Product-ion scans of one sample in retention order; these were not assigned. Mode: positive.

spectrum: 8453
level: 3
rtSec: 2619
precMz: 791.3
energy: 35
peak_mz: [331.2,355.8,359.1,389.3,415.3,460.4,461.3,487.1,516.1,531.4,553.1,568.6,571.3,572.1,591.4,608.2,644.2,662.3,663.3,676.0,680.3,683.6,702.2,715.5,720.3,738.4,773.4,774.3]
intensity: [53,85,96,257,148,339,60,89,237,148,262,214,809,70,300,70,396,723,236,287,606,166,420,70,953,234,999,312]

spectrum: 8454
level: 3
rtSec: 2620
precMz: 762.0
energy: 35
peak_mz: [200.1,228.4,315.2,326.3,446.0,454.9,501.5,514.4,517.4,520.3,527.4,531.4,544.6,566.6,584.0,628.6,642.2,646.5,674.4,680.6,697.1,713.0,729.5,732.6,737.8,742.3,746.6,750.2]
intensity: [108,125,167,91,128,232,172,247,199,127,160,127,240,259,153,111,109,506,266,126,252,158,919,131,471,143,999,90]

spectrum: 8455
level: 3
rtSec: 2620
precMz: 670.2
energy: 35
peak_mz: [217.4,242.2,267.9,295.0,296.0,326.1,367.3,395.3,425.2,425.8,492.6,538.8,567.8,568.6,570.1,583.6,594.7,605.2,610.9,623.6,629.3,637.9,648.2,652.1]
intensity: [85,54,41,68,132,69,80,205,111,71,91,69,999,36,88,92,47,288,45,84,44,74,118,40]

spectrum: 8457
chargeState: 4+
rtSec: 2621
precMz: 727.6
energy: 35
peak_mz: [409.2,508.2,607.3,670.4,762.1,795.0,827.9,851.1,893.4,1878.7,1969.6,1973.9,1998.0]
intensity: [41,80,135,738,999,598,133,34,81,43,34,46,80]

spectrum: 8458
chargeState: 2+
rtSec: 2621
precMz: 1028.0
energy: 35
peak_mz: [548.4,589.2,676.5,677.5,720.1,747.6,773.3,791.2,792.2,818.6,854.2,862.6,863.2,904.2,1004.6,1005.6,1051.3,1151.7,1152.8,1264.7,1335.8,1336.7,1942.2,1958.6,1959.7,1983.6,1988.9,1990.7]
intensity: [225,433,681,221,297,382,211,891,254,320,369,297,285,534,707,321,231,999,412,338,366,216,153,188,220,779,275,264]

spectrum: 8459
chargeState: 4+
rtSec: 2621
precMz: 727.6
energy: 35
peak_mz: [409.2,508.2,607.3,670.4,671.6,762.2,795.1,827.9,851.3,893.5,1903.1,1972.7,1975.4,1998.7]
intensity: [41,91,130,903,31,999,586,146,38,78,40,107,84,43]

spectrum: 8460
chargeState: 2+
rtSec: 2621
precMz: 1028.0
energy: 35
peak_mz: [548.6,589.3,676.6,720.2,747.6,773.3,791.3,818.6,853.6,854.3,862.8,886.3,904.3,963.6,1004.7,1005.7,1151.7,1152.6,1264.8,1335.8,1336.9,1466.8,1905.5,1948.5,1955.5,1966.0,1974.1,1977.6]
intensity: [134,337,741,353,434,167,836,363,204,287,632,140,446,128,605,128,905,270,490,231,114,126,135,177,317,181,999,176]

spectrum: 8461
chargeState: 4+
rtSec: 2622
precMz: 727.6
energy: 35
peak_mz: [409.1,508.3,607.3,608.4,670.5,671.7,719.1,762.2,795.2,828.1,851.4,893.7,1915.7,1934.1,1957.8,1972.8]
intensity: [42,90,127,47,933,48,41,999,701,177,33,82,32,31,68,31]

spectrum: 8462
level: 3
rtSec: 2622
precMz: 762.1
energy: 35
peak_mz: [243.7,315.2,425.1,437.6,454.4,486.3,501.6,535.7,536.7,539.9,549.0,554.4,567.5,583.3,594.5,613.4,646.6,697.5,707.8,719.1,719.7,729.7,732.9,738.4,741.6,746.6,747.4,750.0]
intensity: [131,243,116,144,126,180,349,120,125,106,237,132,99,226,245,134,475,147,184,179,120,999,134,349,257,197,336,162]

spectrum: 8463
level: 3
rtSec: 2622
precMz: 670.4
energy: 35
peak_mz: [295.1,296.0,354.8,367.3,368.6,395.3,411.6,417.0,472.4,487.3,492.3,519.1,537.9,562.7,568.0,583.6,584.5,604.7,605.8,610.4,623.4,636.7,648.6]
intensity: [114,206,52,71,35,242,31,40,48,50,56,64,54,52,999,123,38,173,49,43,58,45,32]

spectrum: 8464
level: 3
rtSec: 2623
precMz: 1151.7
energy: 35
peak_mz: [627.3,655.3,676.5,690.4,732.1,747.6,818.6,820.4,849.2,945.6,977.6,988.6,1005.7,1015.8,1023.7,1133.6,1134.6]
intensity: [62,79,38,85,37,87,137,38,53,62,47,76,116,36,999,212,78]

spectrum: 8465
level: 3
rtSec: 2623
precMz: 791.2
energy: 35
peak_mz: [294.4,331.9,337.5,349.3,443.2,454.6,461.2,534.3,571.4,576.4,586.7,588.2,609.6,626.3,644.4,645.7,662.2,663.6,680.4,685.3,702.3,720.2,755.3,756.2,773.5,774.3]
intensity: [116,61,30,65,129,31,355,56,218,68,93,52,41,35,129,42,478,74,200,61,206,350,126,64,999,200]

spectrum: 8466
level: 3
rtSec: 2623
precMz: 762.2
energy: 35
peak_mz: [216.9,386.6,417.5,432.2,437.7,453.2,455.2,458.4,465.7,472.0,491.6,517.2,518.5,533.4,545.1,548.5,555.9,566.1,583.5,646.3,647.2,671.5,679.6,697.1,729.8,737.8,739.3,746.7]
intensity: [111,144,191,80,97,241,126,96,109,307,190,256,95,92,95,188,127,97,432,151,103,98,139,330,999,97,343,259]

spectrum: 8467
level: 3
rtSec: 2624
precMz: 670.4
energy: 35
peak_mz: [197.0,294.8,296.1,326.1,342.2,367.3,368.6,387.9,389.4,390.1,395.4,425.1,493.3,568.0,569.2,572.0,583.4,584.7,598.9,605.0,610.6,623.1,646.3,648.1]
intensity: [39,122,144,93,31,95,181,114,36,67,57,54,75,999,267,68,203,51,127,477,65,179,42,259]

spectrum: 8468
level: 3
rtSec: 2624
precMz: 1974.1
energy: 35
peak_mz: [1888.2,1889.3,1893.9,1896.8,1911.5,1923.1,1926.2,1933.7,1935.9,1939.5,1943.4,1945.4,1949.6,1951.5,1952.5,1957.9,1970.1,1974.2]
intensity: [48,51,672,54,33,999,77,56,55,30,87,227,59,235,130,63,89,496]

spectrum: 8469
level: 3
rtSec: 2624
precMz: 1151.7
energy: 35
peak_mz: [374.1,531.6,553.5,659.3,690.8,716.5,718.4,747.6,816.4,818.2,818.9,971.8,1005.6,1023.6,1116.9,1133.7,1134.7]
intensity: [36,49,62,50,56,45,41,51,52,84,135,30,71,999,39,205,78]

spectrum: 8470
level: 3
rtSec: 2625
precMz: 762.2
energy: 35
peak_mz: [244.2,408.5,455.7,517.1,531.3,533.3,545.2,566.6,583.5,584.3,595.1,623.0,646.6,667.6,674.5,688.7,689.3,697.2,719.1,723.6,726.5,729.6,730.4,731.8,738.5,742.1,746.4,749.8]
intensity: [205,190,237,176,167,143,278,238,654,125,204,194,140,130,330,121,141,109,286,169,141,944,999,123,631,180,128,151]

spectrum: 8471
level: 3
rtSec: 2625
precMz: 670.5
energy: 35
peak_mz: [196.9,244.1,295.0,296.2,315.2,316.4,368.6,394.8,395.5,396.2,411.3,425.3,455.5,474.6,492.4,539.3,567.7,568.3,583.4,603.5,605.1,613.8,623.2,624.1,630.1,636.5,648.1,652.1]
intensity: [48,70,161,116,116,64,87,69,45,345,74,255,62,102,73,60,999,404,460,195,430,98,105,82,72,59,479,98]

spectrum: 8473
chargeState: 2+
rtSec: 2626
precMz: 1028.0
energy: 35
peak_mz: [589.2,676.5,720.3,747.5,773.3,791.3,792.3,818.5,853.8,862.7,904.3,905.3,1004.6,1005.6,1019.1,1051.4,1151.8,1152.7,1264.8,1335.8,1466.8,1937.4,1958.4,1970.1,1971.0,1973.2,1982.4,1995.2]
intensity: [350,839,280,302,184,999,192,278,341,717,432,208,511,307,164,251,902,476,264,290,137,138,312,231,497,253,177,220]

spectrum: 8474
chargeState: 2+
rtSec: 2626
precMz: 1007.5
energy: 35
peak_mz: [415.2,845.6,849.2,896.5,905.6,951.1,989.8,1138.6,1266.7,1275.8,1468.6,1479.7,1582.0,1599.8,1600.8,1689.6,1781.6,1923.7,1949.5,1962.6,1975.8,1977.3,1979.9,1980.9,1984.2,1989.1,1991.9,1999.6]
intensity: [122,121,104,77,136,148,197,100,109,98,181,149,93,999,306,103,162,83,95,285,145,299,203,114,131,158,80,125]

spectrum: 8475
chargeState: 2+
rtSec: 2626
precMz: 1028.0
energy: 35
peak_mz: [571.2,589.4,676.4,702.3,720.1,747.6,773.4,791.3,818.6,853.7,854.4,862.6,904.2,961.5,1004.6,1005.6,1051.4,1151.7,1152.8,1264.7,1265.7,1308.5,1335.8,1927.6,1972.3,1974.7,1985.6,1999.9]
intensity: [127,243,658,100,403,341,144,688,418,235,167,360,394,107,611,222,169,999,130,276,154,110,244,108,898,114,222,120]

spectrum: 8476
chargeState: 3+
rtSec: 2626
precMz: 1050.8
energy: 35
peak_mz: [512.3,726.5,827.4,828.5,940.5,958.3,963.8,997.9,1032.2,1038.3,1105.3,1143.9,1152.7,1161.9,1203.0,1203.8,1212.0,1218.5,1269.8,1319.2,1319.9,1383.7,1384.4,1497.6,1934.7,1950.4,1980.7,1989.9]
intensity: [184,288,590,197,310,265,298,185,241,260,436,205,274,999,192,184,278,172,349,370,513,251,375,191,376,248,248,349]

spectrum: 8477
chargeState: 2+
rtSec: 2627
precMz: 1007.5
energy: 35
peak_mz: [415.3,876.8,896.7,897.5,902.9,905.8,951.0,989.9,1065.5,1120.3,1138.6,1205.5,1266.7,1389.6,1479.7,1480.7,1581.7,1582.9,1599.8,1600.8,1689.7,1895.8,1899.2,1902.7,1953.9,1956.4,1972.2,1985.1]
intensity: [225,97,108,80,103,161,87,95,83,104,84,81,100,86,95,112,93,102,999,689,173,342,94,169,332,119,99,584]

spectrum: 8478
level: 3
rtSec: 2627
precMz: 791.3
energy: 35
peak_mz: [295.7,427.1,442.1,504.1,545.6,554.3,568.7,571.3,574.0,591.7,593.4,608.5,627.4,644.5,645.5,662.4,680.0,680.6,684.0,694.3,702.3,712.3,720.1,738.4,755.2,756.1,773.3]
intensity: [35,207,31,72,81,50,38,66,110,82,214,56,44,151,107,103,163,171,113,109,155,121,119,59,69,120,999]

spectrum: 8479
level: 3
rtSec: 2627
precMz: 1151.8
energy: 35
peak_mz: [548.2,690.4,696.1,753.9,818.6,977.6,1023.6,1134.5]
intensity: [43,157,47,102,63,36,999,137]

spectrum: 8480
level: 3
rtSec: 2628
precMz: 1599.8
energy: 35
peak_mz: [501.5,660.6,804.4,810.4,924.6,972.4,1047.7,1120.6,1121.9,1154.0,1240.8,1243.2,1275.8,1326.7,1371.0,1388.6,1435.1,1436.9,1466.9,1481.0,1486.8,1490.7,1501.5,1520.0,1564.0,1581.4,1582.3,1583.0]
intensity: [233,410,532,823,92,164,489,185,418,429,970,484,171,212,981,641,236,999,237,500,165,219,236,223,295,456,615,146]

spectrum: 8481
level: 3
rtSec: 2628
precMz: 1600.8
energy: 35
peak_mz: [505.5,618.3,754.2,840.8,981.7,990.0,1060.6,1103.7,1125.9,1135.8,1153.4,1223.8,1257.4,1275.7,1292.9,1370.8,1388.8,1452.7,1468.7,1486.5,1546.5,1554.8,1563.9,1564.8,1572.0,1582.0,1582.8,1584.1]
intensity: [132,143,158,130,457,180,149,100,106,112,243,150,112,647,278,110,679,121,147,283,309,185,211,701,192,361,999,109]

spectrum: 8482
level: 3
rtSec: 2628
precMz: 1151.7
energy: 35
peak_mz: [505.0,511.8,531.5,659.5,677.7,818.4,832.7,860.6,988.3,1006.5,1023.5,1024.2,1133.7,1134.5]
intensity: [113,41,128,144,76,88,90,40,69,43,999,61,167,62]

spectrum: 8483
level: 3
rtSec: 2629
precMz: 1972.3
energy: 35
peak_mz: [1851.4,1878.3,1886.8,1897.2,1910.3,1914.8,1931.0,1932.1,1944.1,1947.3,1951.9,1952.7,1957.7,1961.3,1963.8,1966.7,1972.3]
intensity: [50,56,30,30,34,30,43,159,72,868,40,27,93,289,63,32,999]

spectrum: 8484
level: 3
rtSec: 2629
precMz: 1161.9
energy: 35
peak_mz: [470.0,492.0,524.2,585.4,586.6,714.6,958.5,966.1,973.6,1019.7,1031.9,1055.1,1057.7,1086.5,1097.5,1121.7,1139.0,1143.8]
intensity: [48,51,40,79,100,120,59,97,56,134,115,112,135,50,135,65,227,999]

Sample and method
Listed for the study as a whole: food metagenome, blank sample
Instrument: LTQ-FT (Thermo Fisher Scientific)
Sample: food: Pork hum; organism: food metagenome
Study: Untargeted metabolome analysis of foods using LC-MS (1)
